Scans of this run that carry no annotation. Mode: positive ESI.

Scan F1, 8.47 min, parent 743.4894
TOP (over 50%): 743.488
MID (4 to 15%): 117.098, 175.138, 447.294
LOW (up to 4%): 81.038, 99.087, 103.045, 115.081, 157.113, 157.125, 186.129, 205.112, 233.179, 244.170, 331.214, 361.185, 389.255, 419.225, 477.269, 505.339, 535.310, 563.380, 593.353, 621.424, 651.396, 709.432, 710.441, 714.491

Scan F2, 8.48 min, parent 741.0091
TOP (over 50%): 117.097, 175.137
HIGH (15 to 50%): 87.051, 99.088, 103.047, 108.092, 115.082, 137.114, 157.109, 157.127, 186.129, 205.113, 215.147, 233.180, 291.223, 313.203, 331.212, 361.186, 389.254, 419.225, 447.296, 477.273, 505.333, 535.312, 593.352, 651.391, 709.430, 737.492

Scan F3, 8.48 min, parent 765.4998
TOP (over 50%): 765.501
MID (4 to 15%): 117.098, 175.138
LOW (up to 4%): 87.051, 99.089, 103.045, 157.108, 157.128, 186.128, 215.149, 233.177, 255.163, 331.212, 347.168, 371.244, 389.251, 390.258, 405.212, 447.298, 463.255, 505.335, 521.289, 563.377, 579.336, 580.338, 637.375, 695.422, 753.462

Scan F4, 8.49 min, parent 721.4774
TOP (over 50%): 721.474
MID (4 to 15%): 117.097, 175.138
LOW (up to 4%): 87.050, 99.088, 103.046, 115.081, 157.125, 179.105, 186.130, 215.155, 233.180, 317.162, 375.201, 389.257, 433.244, 447.294, 491.286, 505.335, 549.327, 563.390, 607.373, 665.405, 666.416, 692.474, 718.119, 718.464, 718.798

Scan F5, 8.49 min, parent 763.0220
TOP (over 50%): 103.046, 117.098, 175.139, 759.513
HIGH (15 to 50%): 87.052, 99.087, 115.082, 157.110, 157.125, 186.131, 233.179, 255.160, 313.204, 347.167, 389.251, 405.211, 447.300, 463.253, 579.331, 621.420, 637.377, 695.422, 753.455, 754.467, 759.014, 760.019, 760.512
MID (4 to 15%): 521.298

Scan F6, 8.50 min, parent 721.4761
TOP (over 50%): 721.474
MID (4 to 15%): 117.097, 175.138
LOW (up to 4%): 87.051, 99.087, 103.046, 157.110, 157.127, 161.086, 179.104, 186.130, 215.151, 233.177, 313.203, 331.207, 375.200, 389.254, 433.247, 447.295, 491.284, 505.332, 549.329, 550.338, 563.375, 607.369, 665.410, 666.422, 718.461

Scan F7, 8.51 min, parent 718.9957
TOP (over 50%): 117.097, 175.138, 233.180, 389.253
HIGH (15 to 50%): 87.051, 99.087, 103.045, 108.093, 115.083, 157.108, 157.128, 186.130, 291.220, 313.203, 331.210, 371.237, 375.201, 433.241, 447.295, 448.298, 491.287, 505.333, 549.324, 563.370, 607.365, 665.413, 692.990
MID (4 to 15%): 715.487

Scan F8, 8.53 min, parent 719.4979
TOP (over 50%): 117.097, 175.139, 389.255, 447.297, 607.370
HIGH (15 to 50%): 99.085, 103.045, 115.082, 133.092, 157.109, 157.125, 161.085, 176.141, 186.131, 215.152, 233.180, 313.199, 331.213, 375.198, 433.246, 491.285, 505.340, 549.328, 563.378, 663.403, 665.411, 692.480, 716.479

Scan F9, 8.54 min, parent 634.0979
TOP (over 50%): 117.096, 175.138, 313.202, 389.254, 447.292, 505.337, 563.378
HIGH (15 to 50%): 89.067, 115.082, 131.078, 133.093, 157.110, 157.125, 186.131, 215.169, 233.183, 255.164, 314.206, 331.212, 371.242, 390.258, 506.344, 525.288, 564.346, 583.330, 621.425, 622.421, 631.070

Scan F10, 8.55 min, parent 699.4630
TOP (over 50%): 699.462
MID (4 to 15%): 117.097, 175.139
LOW (up to 4%): 81.037, 99.089, 115.082, 117.058, 133.091, 157.127, 176.140, 177.117, 186.130, 233.180, 313.204, 371.239, 389.217, 389.255, 447.258, 447.295, 505.309, 563.347, 621.385, 639.423, 639.755, 670.464, 671.473, 679.424, 696.100

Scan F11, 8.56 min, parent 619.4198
TOP (over 50%): 117.097, 133.092, 313.202, 389.251, 447.295
HIGH (15 to 50%): 89.067, 99.088, 115.082, 131.078, 144.084, 175.138, 177.120, 188.110, 233.176, 331.212, 426.253, 426.755, 448.303, 481.264, 482.268, 484.295, 505.331, 513.323, 539.304, 563.379, 571.360, 597.351, 617.476

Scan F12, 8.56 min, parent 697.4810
TOP (over 50%): 117.097, 175.139
HIGH (15 to 50%): 87.052, 99.085, 108.094, 115.081, 117.061, 133.093, 157.110, 157.128, 233.180, 291.219, 331.212, 371.248, 389.226, 389.250, 447.260, 505.296, 505.331, 563.342, 621.388, 639.763, 670.454, 670.965, 679.424, 694.447, 695.435, 695.968

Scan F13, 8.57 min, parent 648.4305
TOP (over 50%): 648.427
HIGH (15 to 50%): 612.423, 612.918, 645.079, 645.414, 645.753
MID (4 to 15%): 115.083, 117.098, 133.092, 175.139, 233.178, 389.253, 447.297, 505.340, 590.724, 613.427, 613.924, 644.743, 646.071, 646.425
LOW (up to 4%): 157.108, 313.204, 331.217, 371.242, 403.238, 448.291, 563.377, 591.053

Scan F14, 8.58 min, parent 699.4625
TOP (over 50%): 699.463
MID (4 to 15%): 117.097
LOW (up to 4%): 99.088, 115.081, 117.061, 133.092, 157.107, 157.130, 175.138, 186.130, 233.181, 313.202, 331.180, 331.212, 371.242, 389.222, 389.254, 447.263, 447.292, 505.301, 563.349, 621.388, 622.388, 639.422, 639.763, 670.460, 670.963, 679.422

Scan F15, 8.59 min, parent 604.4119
TOP (over 50%): 89.066, 117.098, 175.138, 177.120, 313.202, 331.215, 389.256, 437.239, 447.296, 505.336
HIGH (15 to 50%): 115.081, 133.091, 157.110, 157.130, 233.181, 255.162, 346.199, 371.245, 404.240, 433.259, 433.764, 462.279, 491.310, 491.811, 520.821, 549.344, 553.323, 563.376

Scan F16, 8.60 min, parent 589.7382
TOP (over 50%): 117.098, 133.092, 175.140, 313.202, 389.257, 393.212, 447.296, 505.334, 567.341
HIGH (15 to 50%): 87.052, 115.081, 144.085, 157.108, 177.117, 233.181, 331.217, 371.248, 387.239, 407.193, 411.251, 445.289, 448.304, 498.816, 509.298, 527.341, 586.374, 587.053, 587.554

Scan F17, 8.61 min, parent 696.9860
TOP (over 50%): 117.097, 175.138, 186.131, 389.219, 693.462
HIGH (15 to 50%): 99.088, 115.083, 117.059, 157.109, 157.128, 177.117, 233.181, 313.208, 331.214, 389.253, 447.265, 447.295, 448.296, 505.303, 505.339, 563.368, 621.387, 639.421, 670.466, 670.965, 671.455, 679.426, 693.978

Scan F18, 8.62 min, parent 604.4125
TOP (over 50%): 117.098, 389.254, 447.297, 505.339, 601.063, 601.387
HIGH (15 to 50%): 99.088, 133.092, 157.127, 175.141, 177.122, 233.180, 313.204, 331.214, 433.287, 437.243, 448.304, 491.301, 495.282, 520.329, 553.325, 561.359, 563.376, 600.724, 601.726, 602.056

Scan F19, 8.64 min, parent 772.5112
TOP (over 50%): 772.507
MID (4 to 15%): 117.097, 175.138, 447.296
LOW (up to 4%): 99.086, 103.045, 115.081, 157.107, 157.128, 186.129, 215.151, 233.179, 255.161, 331.214, 361.183, 371.245, 389.252, 419.227, 477.269, 505.336, 535.311, 563.378, 593.354, 651.393, 709.429, 710.438, 767.476, 768.476

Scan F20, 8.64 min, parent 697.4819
TOP (over 50%): 99.087, 117.097, 175.138, 447.287
HIGH (15 to 50%): 117.060, 133.091, 157.108, 157.127, 175.100, 186.132, 233.179, 255.164, 313.200, 331.217, 389.225, 389.254, 447.258, 505.305, 563.335, 621.382, 639.425, 639.761, 640.090, 670.458, 679.424, 679.458, 693.971, 694.435

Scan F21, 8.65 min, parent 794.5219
TOP (over 50%): 794.521
MID (4 to 15%): 117.097, 175.138, 637.377, 753.460
LOW (up to 4%): 87.051, 99.087, 103.046, 115.081, 157.111, 186.129, 191.097, 215.149, 233.179, 313.201, 331.214, 389.256, 405.209, 447.297, 463.256, 505.338, 521.292, 563.384, 579.336, 621.414, 695.418, 792.049, 792.546

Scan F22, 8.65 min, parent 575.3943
TOP (over 50%): 117.098, 313.205, 331.211, 389.253, 447.293, 505.336
HIGH (15 to 50%): 87.053, 99.086, 115.077, 133.091, 175.138, 233.176, 255.165, 349.185, 363.172, 371.245, 445.272, 448.304, 476.307, 523.304, 563.371, 572.045, 572.378, 573.427

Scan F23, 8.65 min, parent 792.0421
TOP (over 50%): 117.097, 175.137, 788.525
HIGH (15 to 50%): 87.051, 99.089, 103.045, 115.081, 133.091, 157.128, 166.135, 186.129, 215.150, 233.179, 291.217, 313.204, 371.251, 389.253, 405.207, 447.293, 463.256, 505.335, 521.296, 621.418, 637.370, 695.423, 753.466, 788.030, 789.030

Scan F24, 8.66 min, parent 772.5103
TOP (over 50%): 772.507
MID (4 to 15%): 117.097, 175.137
LOW (up to 4%): 87.050, 99.087, 103.046, 115.080, 157.110, 157.126, 186.128, 205.111, 233.179, 291.220, 313.201, 331.210, 361.186, 389.253, 419.225, 447.294, 477.266, 505.339, 535.311, 563.379, 593.354, 621.421, 651.396, 709.433, 767.472

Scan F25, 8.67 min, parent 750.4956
TOP (over 50%): 750.495
MID (4 to 15%): 117.097, 175.138, 747.488, 747.818, 748.153
LOW (up to 4%): 87.049, 99.087, 103.045, 157.110, 157.126, 161.085, 186.130, 215.148, 233.178, 313.202, 331.210, 375.203, 389.253, 433.239, 447.294, 491.282, 505.335, 549.325, 607.364, 665.411, 723.450, 748.482

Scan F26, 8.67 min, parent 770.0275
TOP (over 50%): 117.097, 157.126, 175.138, 389.252
HIGH (15 to 50%): 87.051, 99.088, 103.046, 108.093, 115.081, 186.130, 205.113, 215.154, 233.178, 291.221, 361.188, 371.241, 419.226, 447.294, 477.268, 505.337, 535.305, 563.377, 593.356, 651.393, 709.435, 766.517, 767.478, 768.470

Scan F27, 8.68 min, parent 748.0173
TOP (over 50%): 117.097, 744.845, 745.179, 745.522
HIGH (15 to 50%): 81.039, 87.051, 99.087, 103.044, 108.093, 115.081, 157.110, 161.086, 175.137, 186.130, 233.179, 255.162, 313.205, 389.252, 433.247, 447.293, 491.279, 505.336, 549.325, 607.365, 665.406, 723.450, 744.493, 745.847

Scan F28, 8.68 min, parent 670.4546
TOP (over 50%): 670.456
MID (4 to 15%): 117.097, 175.137, 233.181, 313.200, 389.251, 447.295, 505.335, 610.407
LOW (up to 4%): 81.039, 87.052, 115.080, 133.091, 157.108, 186.129, 215.152, 331.212, 429.284, 448.302, 563.375, 564.378, 610.075, 610.740, 621.424, 627.363, 667.437, 668.075, 668.762

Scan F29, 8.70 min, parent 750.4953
TOP (over 50%): 750.497
MID (4 to 15%): 117.097, 175.138, 747.492, 747.822, 748.159
LOW (up to 4%): 87.052, 99.088, 103.045, 115.082, 157.111, 157.127, 186.130, 219.128, 233.180, 331.212, 375.204, 389.253, 433.246, 447.296, 491.286, 505.335, 549.326, 563.376, 607.367, 665.415, 723.453, 748.481

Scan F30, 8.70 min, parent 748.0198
TOP (over 50%): 117.097, 175.139, 744.847, 745.179, 745.514
HIGH (15 to 50%): 87.052, 99.086, 103.045, 115.082, 157.111, 157.127, 186.130, 215.152, 233.179, 313.200, 331.217, 375.202, 389.253, 433.242, 447.296, 491.287, 505.332, 549.329, 607.378, 665.411, 723.447, 744.500, 745.841

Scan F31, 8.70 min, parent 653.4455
TOP (over 50%): 117.097, 133.092, 175.140, 233.178, 389.251, 447.292, 505.336, 563.380
HIGH (15 to 50%): 81.037, 89.067, 99.085, 118.101, 157.125, 313.203, 433.278, 448.274, 477.291, 525.287, 564.352, 583.330, 584.337, 593.373, 595.401, 596.070, 639.389, 641.372, 650.415, 651.416

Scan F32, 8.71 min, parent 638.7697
TOP (over 50%): 117.097, 175.140, 389.252, 447.299, 505.339
HIGH (15 to 50%): 99.088, 103.045, 115.083, 133.093, 157.108, 157.129, 233.176, 255.162, 313.202, 368.210, 371.244, 481.269, 506.340, 513.331, 542.345, 580.720, 581.060, 597.352, 621.414, 635.406, 635.744, 635.912, 636.079

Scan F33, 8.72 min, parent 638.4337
TOP (over 50%): 117.097, 389.253, 447.299, 505.336, 563.379
HIGH (15 to 50%): 89.068, 99.085, 103.045, 115.083, 133.090, 175.138, 177.120, 186.127, 313.202, 371.242, 445.279, 448.301, 455.279, 481.263, 484.301, 484.799, 539.307, 542.340, 571.370, 597.350, 635.409, 635.746, 636.411

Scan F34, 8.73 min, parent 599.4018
TOP (over 50%): 596.060, 596.393
HIGH (15 to 50%): 117.097, 131.077, 133.092, 175.138, 233.183, 331.217, 363.165, 389.255, 421.209, 447.295, 505.341, 596.724, 597.060
MID (4 to 15%): 99.086, 103.047, 151.076, 313.201, 367.206, 371.242, 425.245, 448.297, 479.252, 483.793, 563.373, 595.324, 597.329

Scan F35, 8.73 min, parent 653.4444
TOP (over 50%): 117.097, 175.138, 389.253, 447.292, 505.333, 650.092, 650.414
HIGH (15 to 50%): 89.066, 99.087, 115.080, 133.092, 144.081, 157.128, 233.180, 331.212, 503.318, 506.339, 506.804, 525.288, 563.370, 564.385, 583.339, 621.420, 641.376, 649.749, 650.752, 651.080, 651.403

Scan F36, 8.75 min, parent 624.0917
TOP (over 50%): 117.098, 133.091, 175.139, 389.253, 437.239, 447.294, 505.338, 563.379, 621.415, 622.030
HIGH (15 to 50%): 87.051, 89.067, 99.087, 115.081, 144.083, 157.129, 177.117, 233.180, 313.199, 331.214, 433.270, 495.278, 503.313, 549.353, 553.332, 578.373, 611.358, 612.371

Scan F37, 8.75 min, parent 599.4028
TOP (over 50%): 596.394, 596.730
HIGH (15 to 50%): 117.097, 175.139, 389.253, 505.336, 596.057, 597.064
MID (4 to 15%): 103.046, 133.090, 177.119, 313.203, 331.214, 363.165, 371.239, 390.256, 393.211, 396.727, 421.207, 447.295, 448.300, 454.265, 483.283, 537.295, 563.374, 595.331, 597.393, 597.720

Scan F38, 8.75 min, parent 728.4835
TOP (over 50%): 728.482
MID (4 to 15%): 117.097, 175.138, 447.293
LOW (up to 4%): 87.052, 99.085, 115.082, 117.061, 157.109, 177.119, 186.129, 233.180, 313.202, 331.210, 389.216, 389.251, 447.255, 505.300, 505.334, 563.340, 621.386, 679.420, 680.426, 699.480, 699.977, 703.463, 703.794, 704.126

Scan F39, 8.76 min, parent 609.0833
TOP (over 50%): 117.097, 133.092, 175.139, 313.203, 389.252, 447.298
HIGH (15 to 50%): 81.038, 87.053, 89.068, 99.087, 115.082, 157.126, 177.116, 233.177, 331.212, 349.188, 371.237, 382.235, 393.208, 407.192, 505.335, 509.292, 527.838, 563.375, 567.336, 606.052, 606.404

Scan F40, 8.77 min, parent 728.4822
TOP (over 50%): 728.482
MID (4 to 15%): 117.097, 175.139
LOW (up to 4%): 81.038, 87.050, 99.087, 117.061, 157.109, 157.127, 186.132, 233.181, 313.200, 331.211, 371.244, 389.217, 389.253, 447.260, 447.295, 505.299, 505.336, 506.338, 563.352, 621.383, 679.425, 699.477, 699.977, 703.462, 703.795

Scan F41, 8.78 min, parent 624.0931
TOP (over 50%): 117.098, 175.137, 389.255, 447.296, 505.338, 621.413, 622.031
HIGH (15 to 50%): 99.088, 115.082, 133.091, 157.109, 157.130, 177.116, 233.178, 313.204, 317.189, 331.211, 433.265, 437.234, 448.303, 491.314, 506.345, 520.331, 553.327, 563.376, 611.361, 620.742, 621.064

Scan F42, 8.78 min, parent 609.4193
TOP (over 50%): 117.097, 175.139, 389.253, 393.211, 447.298, 505.335
HIGH (15 to 50%): 87.051, 89.068, 99.088, 115.079, 133.092, 157.128, 186.128, 313.203, 331.212, 371.241, 440.268, 448.299, 451.252, 469.288, 469.785, 498.316, 498.810, 509.289, 563.374, 567.336, 606.057, 606.399

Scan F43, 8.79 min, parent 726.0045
TOP (over 50%): 117.097, 175.138, 233.178, 447.262, 505.306, 563.344, 722.497
HIGH (15 to 50%): 87.052, 99.086, 115.083, 117.060, 157.108, 157.129, 175.105, 186.128, 389.248, 447.292, 564.347, 621.385, 622.382, 679.446, 699.485, 703.463, 704.133, 721.989, 722.794, 723.136, 723.471

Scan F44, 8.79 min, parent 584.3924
TOP (over 50%): 581.381, 581.720, 582.051, 582.374
HIGH (15 to 50%): 117.097, 175.137, 389.254, 447.295, 563.374, 582.876
MID (4 to 15%): 103.045, 115.080, 133.091, 186.127, 233.181, 299.144, 319.140, 331.221, 371.246, 390.258, 435.226, 448.295, 493.256, 505.335, 519.312, 523.310, 551.306, 582.721

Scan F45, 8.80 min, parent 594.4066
TOP (over 50%): 117.096, 175.139, 389.249, 447.296, 505.331, 563.376
HIGH (15 to 50%): 81.039, 99.088, 103.046, 115.079, 133.090, 255.160, 313.199, 331.211, 349.190, 407.231, 418.257, 448.299, 465.266, 476.301, 505.819, 523.311, 567.035, 581.352, 591.375, 592.047, 592.133, 592.385

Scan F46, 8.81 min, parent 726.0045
TOP (over 50%): 117.098, 722.493
HIGH (15 to 50%): 87.051, 99.087, 108.092, 115.082, 117.060, 157.126, 175.137, 186.129, 233.178, 313.198, 331.215, 389.220, 389.250, 447.262, 447.296, 448.259, 505.299, 505.342, 563.346, 679.430, 699.478, 699.984, 703.787, 722.992, 723.126, 723.492

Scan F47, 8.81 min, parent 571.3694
TOP (over 50%): 571.368
HIGH (15 to 50%): 117.098, 389.255
MID (4 to 15%): 87.050, 133.090, 165.097, 175.138, 186.128, 305.161, 331.209, 333.156, 371.236, 372.248, 400.847, 410.239, 410.267, 429.284, 447.296, 449.241, 468.280, 469.283, 563.370, 565.319

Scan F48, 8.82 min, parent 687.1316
TOP (over 50%): 117.097, 133.093, 144.084, 175.139, 389.256, 447.292, 629.423, 629.749, 630.093, 684.436, 685.455
HIGH (15 to 50%): 87.051, 89.067, 99.088, 115.080, 177.119, 233.179, 419.258, 505.328, 507.310, 621.422, 680.082, 681.434, 683.429, 683.769, 684.099, 685.213, 685.412

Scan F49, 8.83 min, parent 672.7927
TOP (over 50%): 670.457, 670.959
HIGH (15 to 50%): 669.445
MID (4 to 15%): 89.067, 115.082, 117.096, 133.091, 144.083, 157.127, 175.138, 177.118, 233.177, 331.211, 349.186, 389.252, 447.290, 505.326, 614.741, 615.086, 641.436, 669.769, 669.948
LOW (up to 4%): 131.079, 377.219, 419.263, 593.378, 615.414, 623.401

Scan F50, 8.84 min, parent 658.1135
TOP (over 50%): 117.096, 133.092, 175.138, 654.763, 655.091, 655.431
HIGH (15 to 50%): 99.085, 115.083, 144.084, 177.117, 233.180, 313.197, 331.212, 349.188, 389.254, 393.215, 419.264, 447.294, 491.284, 505.334, 521.323, 563.377, 600.406, 621.419, 637.409

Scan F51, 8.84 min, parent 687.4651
TOP (over 50%): 89.066, 115.080, 117.097, 133.091, 175.136, 389.248, 447.292, 505.333, 629.428, 629.764, 685.211
HIGH (15 to 50%): 87.051, 99.086, 157.128, 177.117, 233.177, 313.199, 331.209, 448.294, 549.357, 563.378, 623.399, 630.091, 684.105, 684.456, 684.774, 685.457, 685.960

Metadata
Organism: Mus musculus
MS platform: impact
Preparation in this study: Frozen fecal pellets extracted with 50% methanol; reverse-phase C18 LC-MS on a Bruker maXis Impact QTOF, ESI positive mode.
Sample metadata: material: feces; time: day 7 post-infection; infection phase: post; health: Chagas disease (infected); latitude and longitude as deposited: 32.84 N, 117.26 W; extract: 50% methanol; treatment: Trypanosoma cruzi infection (CL+Luc); method: LC-MS C18 positive ESI, maXis Impact
Keywords: Chagas, fecal, Trypanosoma cruzi
Repository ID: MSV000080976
